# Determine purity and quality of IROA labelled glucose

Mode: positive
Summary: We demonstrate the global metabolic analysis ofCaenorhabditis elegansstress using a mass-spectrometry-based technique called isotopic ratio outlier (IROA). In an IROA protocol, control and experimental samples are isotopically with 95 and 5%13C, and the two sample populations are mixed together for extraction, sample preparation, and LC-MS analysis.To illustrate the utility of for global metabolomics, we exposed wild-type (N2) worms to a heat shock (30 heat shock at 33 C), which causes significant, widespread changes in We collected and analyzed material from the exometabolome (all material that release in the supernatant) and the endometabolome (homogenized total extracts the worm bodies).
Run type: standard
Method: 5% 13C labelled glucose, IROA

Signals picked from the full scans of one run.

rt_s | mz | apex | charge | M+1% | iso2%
190 | 116.053 | 4.1e5 | - | - | -
190 | 209.154 | 1.6e5 | - | - | -
190 | 136.039 | 1.4e5 | - | - | -
190 | 324.217 | 1.3e5 | - | - | -
190 | 332.279 | 2.9e5 | - | - | -
190 | 116.534 | 1.5e5 | - | - | -
191 | 167.056 | 1.9e5 | - | - | -
191 | 142.991 | 1.5e5 | - | - | -
191 | 233.153 | 1.4e5 | - | - | -
191 | 131.107 | 1.4e5 | - | - | -
191 | 100.040 | 3.1e5 | - | - | -
191 | 253.033 | 1.4e5 | - | - | -
191 | 117.935 | 1.7e5 | - | - | -
191 | 196.045 | 1.6e5 | - | - | -
192 | 146.072 | 1.9e5 | - | - | -
192 | 137.091 | 1.8e5 | - | - | -
192 | 143.070 | 1.7e5 | - | - | -
192 | 190.090 | 1.6e5 | - | - | -
192 | 712.235 | 1.5e5 | - | - | -
192 | 123.035 | 1.9e5 | - | - | -
192 | 169.159 | 1.4e5 | - | - | -
192 | 179.040 | 1.3e5 | - | - | -
192 | 91.028 | 9.0e5 | - | - | -
192 | 177.014 | 1.6e5 | - | - | -
192 | 181.122 | 1.3e5 | - | - | -
193 | 183.081 | 2.2e5 | - | - | -
193 | 157.159 | 2.1e5 | - | - | -
193 | 133.043 | 1.5e5 | - | - | -
193 | 206.064 | 1.5e5 | - | - | -
193 | 150.037 | 1.5e5 | - | - | -
193 | 90.018 | 1.5e5 | - | - | -
193 | 108.081 | 1.3e5 | - | - | -
193 | 133.055 | 2.5e5 | - | - | -
193 | 89.051 | 1.7e5 | - | - | -
193 | 82.023 | 1.7e5 | - | - | -
193 | 223.109 | 1.5e5 | - | - | -
193 | 167.029 | 1.5e5 | - | - | -
193 | 133.075 | 1.4e5 | - | - | -
193 | 101.024 | 1.3e5 | - | - | -
193 | 137.063 | 9.2e5 | - | - | -
193 | 100.040 | 3.5e5 | - | - | -
193 | 133.064 | 3.4e5 | - | - | -
193 | 151.089 | 2.0e5 | - | - | -
193 | 138.136 | 1.5e5 | - | - | -
193 | 102.049 | 1.3e5 | - | - | -
194 | 197.103 | 1.8e5 | - | - | -
194 | 299.126 | 1.7e5 | - | - | -
194 | 141.091 | 8.0e5 | - | - | -
194 | 160.973 | 2.1e5 | - | - | -
194 | 120.981 | 1.6e5 | - | - | -
194 | 112.076 | 1.5e5 | - | - | -
194 | 197.075 | 1.4e5 | - | - | -
194 | 201.008 | 1.6e5 | - | - | -
194 | 105.055 | 1.5e5 | - | - | -
194 | 176.981 | 4.6e5 | - | - | -
194 | 75.036 | 1.7e5 | - | - | -
194 | 142.123 | 1.6e5 | - | - | -
194 | 205.107 | 1.5e5 | - | - | -
194 | 217.003 | 1.3e5 | - | - | -
195 | 237.185 | 1.6e5 | - | - | -
195 | 131.107 | 1.4e5 | - | - | -
195 | 203.114 | 5.8e5 | - | - | -
195 | 151.064 | 2.9e5 | - | - | -
195 | 171.174 | 2.0e5 | - | - | -
195 | 224.044 | 1.8e5 | - | - | -
195 | 151.078 | 1.6e5 | - | - | -
195 | 176.073 | 1.5e5 | - | - | -
196 | 102.049 | 1.4e5 | - | - | -
196 | 102.128 | 1.5e5 | - | - | -
196 | 206.064 | 1.4e5 | - | - | -
196 | 108.081 | 1.3e5 | - | - | -
196 | 177.128 | 1.3e5 | - | - | -
196 | 161.012 | 2.9e5 | - | - | -
196 | 262.165 | 1.8e5 | - | - | -
196 | 81.015 | 1.8e5 | - | - | -
196 | 117.960 | 1.6e5 | - | - | -
196 | 100.932 | 1.4e5 | - | - | -
196 | 128.082 | 1.3e5 | - | - | -
196 | 236.222 | 1.3e5 | - | - | -
197 | 100.040 | 3.6e5 | - | - | -
197 | 146.997 | 1.6e5 | - | - | -
197 | 217.159 | 1.5e5 | - | - | -
198 | 164.063 | 1.4e5 | - | - | -
198 | 169.047 | 1.9e5 | - | - | -
198 | 167.029 | 1.5e5 | - | - | -
198 | 136.038 | 1.5e5 | - | - | -
199 | 163.097 | 1.6e5 | - | - | -
199 | 104.034 | 2.2e5 | - | - | -
199 | 153.058 | 1.9e5 | - | - | -
199 | 126.990 | 1.6e5 | - | - | -
199 | 165.557 | 1.5e5 | - | - | -
199 | 324.217 | 1.3e5 | - | - | -
199 | 151.064 | 2.9e5 | - | - | -
199 | 152.071 | 1.4e5 | - | - | -
199 | 140.082 | 1.4e5 | - | - | -
200 | 105.055 | 1.6e5 | - | - | -
200 | 145.059 | 1.5e5 | - | - | -
200 | 100.040 | 3.7e5 | - | - | -
200 | 106.992 | 1.3e5 | - | - | -
200 | 145.086 | 1.6e5 | - | - | -
